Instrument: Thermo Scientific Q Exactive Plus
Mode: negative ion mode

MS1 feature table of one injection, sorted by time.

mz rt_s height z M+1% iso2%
242.1762 665 5.1e5 1 17 -
643.3691 665 5.1e5 1 50 -
709.3593 665 1.9e5 1 48 -
579.3285 666 7.9e5 1 34 -
97.4394 666 3.5e5 - - -
528.3440 666 2.5e5 - - -
531.2996 666 2.0e5 1 29 -
497.3120 666 1.8e5 1 37 -
553.2097 666 1.7e5 1 29 40
872.5200 666 1.7e5 1 60 -
521.2731 666 1.3e5 - - -
829.5705 666 1.2e5 - - -
816.6260 666 1.2e5 - - -
1051.6974 666 1.1e5 - - -
466.2642 666 1.0e5 - - -
414.2317 666 8.6e4 - - -
492.2581 667 9.0e5 1 28 6
116.9284 667 6.5e5 - - -
90.6193 667 4.9e5 - - -
90.7310 667 3.1e5 - - -
90.8440 667 3.1e5 - - -
507.2050 667 2.7e5 1 35 -
84.0091 667 2.3e5 - - -
113.3228 667 2.2e5 - - -
331.0823 667 1.8e5 1 21 -
851.5937 667 1.8e5 1 57 55
505.2576 667 1.8e5 1 39 -
101.8213 667 1.7e5 - - -
84.0076 667 1.5e5 - - -
191.0350 667 1.5e5 - - -
552.2024 667 1.5e5 - - -
868.5296 667 1.5e5 1 83 47
525.2166 667 1.4e5 1 54 -
878.6133 667 1.3e5 - - -
93.0636 667 1.2e5 - - -
497.3484 667 9.6e4 - - -
407.0072 667 9.1e4 - - -
89.0244 668 9.6e5 - - -
415.2162 668 2.8e5 - - -
527.1920 668 1.5e5 - - -
